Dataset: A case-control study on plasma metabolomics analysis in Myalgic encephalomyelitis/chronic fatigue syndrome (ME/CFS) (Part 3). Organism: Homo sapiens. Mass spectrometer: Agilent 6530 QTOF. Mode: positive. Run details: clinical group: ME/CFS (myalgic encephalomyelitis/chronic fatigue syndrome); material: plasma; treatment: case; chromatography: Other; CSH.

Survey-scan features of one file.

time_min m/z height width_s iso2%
6.37 283.261 3.8e3 17 -
6.37 746.575 3.4e3 6 -
6.37 681.616 2.5e3 7 -
6.37 616.493 2.3e3 5 -
6.37 300.290 4.9e3 4 -
6.38 138.126 5.2e3 74 -
6.39 352.245 3.2e3 4 -
6.39 747.573 2.5e3 6 -
6.40 680.619 4.4e3 6 -
6.41 368.423 2.9e3 6 -
6.41 566.942 2.6e3 13 -
6.42 218.124 2.2e3 7 -
6.42 813.681 2.9e3 7 -
6.43 801.670 4.3e3 6 -
6.43 558.490 3.5e3 8 -
6.43 785.658 2.5e3 2 -
6.44 641.512 6.1e3 5 -
6.44 585.502 2.6e3 6 -
6.45 440.217 5.3e3 12 -
6.45 824.650 4.4e3 7 -
6.45 678.599 4.2e3 7 -
6.45 692.615 4.1e3 5 -
6.45 551.925 3.9e3 4 -
6.45 600.526 2.9e3 8 -
6.45 199.171 2.9e3 9 -
6.45 874.666 2.7e3 11 -
6.45 722.649 2.5e3 5 -
6.46 663.563 6.8e3 5 -
6.46 664.569 4.8e3 6 -
6.46 642.557 4.5e3 8 -
6.46 242.122 3.9e3 32 -
6.46 831.691 3.6e3 7 -
6.46 219.207 2.5e3 15 -
6.46 601.524 2.5e3 5 -
6.46 450.363 2.3e3 6 -
6.47 628.564 3.4e3 7 -
6.47 369.351 3.4e3 7 -
6.47 269.250 2.4e3 5 -
6.48 825.671 4.5e3 7 -
6.48 250.989 2.6e3 6 -
6.48 548.933 2.3e3 5 -
6.49 230.137 4.4e3 15 -
6.50 256.820 2.8e3 5 -
6.51 242.123 3.7e3 7 -
6.51 151.093 3.3e3 6 -
6.51 454.230 2.6e3 4 -
6.51 393.288 2.2e3 14 -
6.51 350.252 2.1e3 3 -
6.52 450.353 2.2e3 6 -
6.52 848.651 3.9e3 8 -
6.52 199.168 2.3e3 3 -
6.53 821.653 3.2e3 6 -
6.53 822.640 2.8e3 4 -
6.53 551.627 2.5e3 6 -
6.54 228.108 3.4e3 13 -
6.55 772.616 4.9e3 6 -
6.55 654.674 4.1e3 5 -
6.55 272.258 2.9e3 5 -
6.55 302.143 2.8e3 8 -
6.55 352.249 2.6e3 15 -
6.55 924.532 2.5e3 13 -
6.55 238.206 2.5e3 5 -
6.56 780.588 8.8e3 7 -
6.56 748.621 4.9e3 6 -
6.56 242.224 4.0e3 21 -
6.56 352.108 3.4e3 26 -
6.56 250.988 3.4e3 8 -
6.56 778.590 2.3e3 5 -
6.56 638.656 2.2e3 3 -
6.56 609.603 2.2e3 5 -
6.57 551.931 3.6e3 12 -
6.57 196.139 2.5e3 3 -
6.57 926.530 2.3e3 5 -
6.57 252.226 2.7e3 8 -
6.57 254.822 2.6e3 9 -
6.57 587.546 2.4e3 5 -
6.58 679.431 4.4e3 6 -
6.58 136.066 3.2e3 3 -
6.58 551.633 3.0e3 4 -
6.58 270.023 2.1e3 4 -
6.59 228.103 4.0e3 7 -
6.59 766.554 3.6e3 2 -
6.59 749.629 3.0e3 6 -
6.60 464.378 3.1e3 18 -
6.61 663.450 5.2e3 4 -
6.61 165.112 3.6e3 23 -
6.61 680.448 3.2e3 5 -
6.61 256.822 2.3e3 5 -
6.62 254.238 2.6e3 3 -
6.62 774.638 5.5e3 8 -
6.63 697.653 5.6e3 6 -
6.63 206.089 3.3e3 31 -
6.63 151.099 2.6e3 4 -
6.64 464.372 2.9e3 7 -
6.64 219.206 2.5e3 10 -
6.64 523.885 2.2e3 5 -
6.64 767.554 2.2e3 7 -
6.65 338.093 5.7e3 31 -
6.66 426.200 6.6e3 27 -
6.66 775.644 3.7e3 8 -
6.66 302.148 3.2e3 19 -
6.66 258.097 3.1e3 6 -
6.66 258.818 2.6e3 3 -
6.67 825.657 7.1e3 8 -
6.67 236.166 6.2e3 23 -
6.67 350.250 4.1e3 6 -
6.67 250.987 3.0e3 8 -
6.67 252.226 2.6e3 6 -
6.68 1151.321 2.5e3 5 -
6.69 242.226 4.6e3 12 -
6.69 1175.332 3.4e3 4 -
6.69 390.285 2.9e3 29 -
6.69 551.634 2.6e3 6 -
6.69 1173.330 2.6e3 4 -
6.69 714.588 2.5e3 2 -
6.70 1146.324 9.4e3 5 -
6.70 256.818 3.0e3 7 -
6.70 592.951 2.2e3 6 -
6.71 368.273 2.5e3 4 -
6.71 198.863 2.2e3 13 -
6.71 938.551 6.6e3 4 71
6.71 730.575 2.9e3 6 -
6.72 919.642 5.1e3 8 33
6.72 535.911 3.4e3 31 -
6.72 548.926 2.6e3 19 -
6.72 996.510 2.2e3 10 -
6.73 780.592 8.2e3 6 -
6.73 828.685 2.2e3 11 -
6.74 258.100 3.3e3 20 -
6.74 801.663 3.1e3 13 -
6.74 924.016 3.0e3 18 -
6.74 766.577 2.5e3 6 -
6.75 895.625 3.4e3 9 -
6.75 951.584 2.9e3 11 -
6.75 214.092 2.7e3 6 -
6.75 998.508 2.7e3 9 -
6.76 826.668 6.8e3 7 -
6.76 178.122 4.5e3 3 -
6.76 272.264 2.9e3 2 -
6.76 125.986 2.6e3 8 -
6.76 946.706 2.3e3 4 -
6.76 368.422 2.2e3 18 -
6.76 893.626 7.5e3 9 -
6.76 531.475 4.2e3 5 -
6.76 781.596 3.7e3 7 -
6.76 242.119 3.2e3 28 -
6.76 606.974 3.0e3 23 -
6.76 867.614 2.8e3 2 -
6.76 520.885 2.5e3 15 -
6.76 1317.494 2.3e3 7 -
6.77 663.454 5.9e3 30 -
6.77 553.457 4.4e3 6 -
6.77 419.350 3.7e3 3 -
6.77 480.395 3.7e3 12 -
6.77 199.174 3.5e3 17 -
6.77 953.581 2.8e3 7 -
6.77 652.671 2.5e3 5 -
6.77 136.067 2.4e3 4 -
6.77 569.433 2.2e3 4 -
6.78 553.461 4.4e3 4 -
6.78 827.673 3.7e3 7 -
6.78 871.731 2.1e3 4 -
6.78 927.561 2.1e3 6 -
6.78 1011.538 2.1e3 8 -
6.79 620.585 4.0e3 6 -
6.79 178.121 3.2e3 34 -
6.79 544.921 2.9e3 8 -
6.79 532.477 2.2e3 5 -
6.80 867.606 4.0e3 3 50
6.80 352.248 3.6e3 7 -
6.80 817.676 2.8e3 4 -
6.81 877.663 6.0e3 9 -
6.81 591.552 5.5e3 5 -
6.81 894.629 4.0e3 9 -
6.81 791.639 3.7e3 7 -
6.81 852.661 3.4e3 9 -
6.81 281.166 2.4e3 5 -
6.82 551.627 2.7e3 12 -
6.82 368.268 2.4e3 8 -
6.83 912.530 4.3e3 6 89
6.83 178.124 3.5e3 3 -
6.83 136.065 3.4e3 6 -
6.84 851.642 3.7e3 4 -
6.85 817.661 4.8e3 7 -
6.85 778.592 2.6e3 14 -
6.86 839.696 3.4e3 8 -
6.86 206.088 3.3e3 17 -
6.86 785.234 3.2e3 4 66
6.86 352.108 2.3e3 6 -
6.86 614.556 3.2e3 9 -
6.87 656.616 5.5e3 5 -
6.87 352.251 4.0e3 5 -
6.87 852.674 3.6e3 22 -
6.87 254.241 3.3e3 16 -
6.88 586.539 5.7e3 5 -
6.88 413.267 4.2e3 25 -
6.88 551.925 3.5e3 8 -
6.88 940.548 3.3e3 5 -
6.88 566.945 2.9e3 27 -
6.88 238.213 2.8e3 7 -
6.88 467.242 2.5e3 5 -
6.88 628.578 2.4e3 4 -
6.89 200.076 3.2e3 19 -
6.89 242.123 3.1e3 3 -
6.89 548.923 2.8e3 8 -
6.89 826.662 2.3e3 9 -
6.90 853.685 2.5e3 5 -
6.90 381.283 2.3e3 26 -
6.91 228.105 4.1e3 17 -
6.91 682.633 8.9e3 6 -
6.91 655.604 2.2e3 4 -
6.92 577.519 3.9e3 7 -
6.92 250.986 2.4e3 13 -
6.92 381.289 2.2e3 7 -
6.92 662.566 2.1e3 3 -
6.93 300.147 5.7e3 13 -
6.94 617.512 3.3e3 4 -
6.94 752.570 3.1e3 5 -
6.95 654.601 3.2e3 7 -
6.95 668.615 3.2e3 7 -
6.95 256.821 2.8e3 7 -
6.95 684.635 2.3e3 5 -
6.96 228.109 3.7e3 5 -
6.96 272.266 3.0e3 5 -
6.96 140.902 2.1e3 9 -
6.96 597.599 3.6e3 5 -
6.96 709.651 3.5e3 6 -
6.97 832.663 3.8e3 8 -
6.97 205.190 3.8e3 9 -
6.97 666.595 3.2e3 8 -
6.98 810.679 7.8e3 6 -
6.98 665.583 5.9e3 6 -
6.98 816.696 4.3e3 7 -
6.98 323.196 2.8e3 10 -
6.98 644.525 2.2e3 7 -
6.99 828.701 6.0e3 12 -
6.99 269.249 3.1e3 20 -
6.99 214.087 2.4e3 2 -
7.00 596.597 7.3e3 6 -
7.00 230.141 4.1e3 4 -
7.00 595.579 2.3e3 3 -
7.00 166.097 2.2e3 4 -
7.01 708.648 8.5e3 6 -
7.01 811.681 4.7e3 6 -
7.01 643.528 4.6e3 5 -
7.01 694.633 3.8e3 7 -
7.01 603.532 3.3e3 6 -
7.01 680.616 3.2e3 6 -
7.01 242.124 3.0e3 11 -
7.01 806.650 2.9e3 4 -
7.01 134.097 2.5e3 8 -
7.01 450.357 2.3e3 11 -
7.01 576.569 2.1e3 5 -
7.01 789.682 6.2e3 8 -
7.01 785.664 3.7e3 6 -
7.01 833.661 2.6e3 5 -
7.01 272.270 2.4e3 4 -
7.01 792.664 2.2e3 6 -
7.02 242.227 5.2e3 14 -
7.03 300.287 6.1e3 111 -
7.03 594.580 6.0e3 6 -
7.04 784.663 6.8e3 6 -
7.04 790.681 4.1e3 7 -
7.06 258.098 4.3e3 13 -
7.06 199.174 3.1e3 7 -
7.06 550.628 4.5e3 16 -
7.06 214.094 2.4e3 2 -
7.07 238.210 3.8e3 11 -
7.07 302.147 2.4e3 8 -
7.08 219.205 2.7e3 29 -
7.09 255.235 7.6e3 67 -
7.09 646.611 7.4e3 6 12
7.09 902.698 4.4e3 7 -
7.09 628.578 3.6e3 4 -
7.09 252.225 2.8e3 14 -
7.09 530.467 2.7e3 4 -
7.09 592.956 2.4e3 7 -
7.09 804.692 2.4e3 3 -
7.09 622.607 2.3e3 5 -
7.10 228.105 3.7e3 9 -
7.10 529.459 2.9e3 6 -
7.10 922.766 2.3e3 6 -
7.11 924.014 3.0e3 35 -
7.11 136.069 3.0e3 9 -
7.11 166.098 2.7e3 4 -
7.11 153.136 4.7e3 21 -
7.11 200.073 2.8e3 3 -
7.11 390.283 2.5e3 14 -
7.12 620.594 3.5e3 6 -
7.13 865.654 4.0e3 8 -
7.13 926.545 3.5e3 7 86
7.13 454.235 2.7e3 9 -
7.14 206.090 3.7e3 5 -
7.14 621.597 2.7e3 7 -
7.14 254.242 2.6e3 11 -
7.15 823.666 3.8e3 8 -
7.15 199.173 3.0e3 16 -
7.16 876.680 3.8e3 7 64
7.16 907.640 2.7e3 7 -
7.16 467.252 2.4e3 3 -
7.17 1220.339 8.2e3 5 -
7.17 228.109 3.0e3 4 -
7.17 281.164 2.9e3 7 -
7.17 166.102 2.4e3 5 -
7.18 150.027 2.5e3 7 -
7.19 134.100 2.5e3 3 -
7.20 165.113 3.5e3 18 -
7.20 464.374 3.7e3 33 -
7.20 352.247 3.0e3 29 -
7.21 269.246 2.7e3 5 -
7.21 344.227 2.5e3 8 -
7.22 254.823 2.4e3 9 -
7.23 596.598 2.4e3 4 -
7.24 283.262 3.5e3 25 -
7.24 411.181 2.3e3 8 -
7.25 272.261 3.4e3 6 -
7.25 196.864 2.7e3 12 -
7.25 593.597 7.1e3 6 -
7.25 300.146 6.2e3 26 -
7.25 242.121 4.3e3 16 -
7.25 214.089 3.1e3 15 -
7.25 828.693 2.3e3 4 -
7.26 694.718 5.6e3 6 -
7.26 551.927 3.9e3 17 -
7.26 256.820 3.2e3 10 -
7.26 136.068 3.0e3 3 -
7.26 159.029 2.5e3 4 -
7.27 153.136 3.9e3 32 -
7.27 450.355 2.5e3 14 -
7.28 275.273 3.1e3 6 -
7.28 566.943 2.8e3 17 -
7.28 436.324 2.3e3 4 -
7.29 592.953 2.1e3 6 -
7.30 195.119 4.8e3 3 -
7.30 200.073 3.1e3 8 -
7.30 381.284 2.4e3 4 -
7.31 880.702 3.8e3 7 -
7.31 390.290 2.7e3 5 -
7.31 254.239 2.4e3 5 -
7.32 269.250 2.9e3 9 -
7.32 134.100 2.6e3 5 -
7.32 778.609 2.2e3 4 -
7.33 852.685 5.7e3 7 -
7.33 493.407 5.3e3 137 -
7.33 258.099 3.0e3 5 -
7.33 904.714 2.4e3 7 -
7.33 281.262 2.2e3 4 -
7.34 798.681 3.5e3 7 -
7.34 239.150 2.4e3 8 -
7.34 480.397 2.4e3 3 -
7.34 436.332 2.3e3 21 -
7.35 242.225 5.1e3 18 -
7.35 228.105 4.6e3 29 -
7.35 238.210 3.1e3 25 -
7.35 748.039 3.3e3 19 -
7.36 608.597 2.8e3 6 -
7.36 159.030 2.7e3 3 -
7.36 254.821 2.1e3 7 -
7.38 165.113 2.7e3 9 -
7.39 153.139 3.4e3 6 -
7.40 566.943 2.9e3 7 -
7.40 467.243 2.2e3 11 -
7.40 792.604 2.5e3 5 -
7.40 480.390 2.4e3 3 -
7.41 194.118 6.5e3 49 -
7.42 854.698 4.1e3 8 -
7.42 841.716 2.9e3 8 -
7.43 837.682 6.9e3 7 -
7.43 859.252 3.9e3 5 -
7.44 188.055 7.8e3 72 -
7.44 275.276 4.5e3 16 -
7.44 943.567 2.6e3 7 -
7.44 548.927 2.5e3 32 -
7.44 381.285 2.4e3 7 -
7.45 921.659 3.6e3 6 -
7.45 752.569 2.9e3 10 -
7.45 634.612 2.8e3 6 -
7.45 533.909 2.3e3 2 -
7.45 940.564 6.0e3 7 -
7.45 880.678 4.1e3 7 -
7.45 895.640 3.7e3 6 -
7.46 861.248 2.9e3 6 -
7.47 879.678 6.4e3 8 -
7.47 562.949 5.1e3 74 -
7.47 230.141 3.6e3 9 -
7.47 151.094 3.0e3 8 -
7.47 350.252 2.2e3 6 -
7.48 942.561 5.2e3 7 -
7.48 838.687 3.4e3 8 -
7.48 450.356 2.5e3 6 -
7.49 413.266 4.1e3 39 -
7.49 523.881 3.5e3 60 -
7.49 258.099 3.2e3 6 -
7.49 195.221 2.4e3 21 -
7.49 664.460 2.3e3 9 -
7.50 272.263 3.8e3 11 -
7.50 766.637 3.8e3 4 -
7.50 252.225 2.7e3 4 -
7.50 641.578 2.4e3 4 -
7.51 300.149 5.3e3 5 -
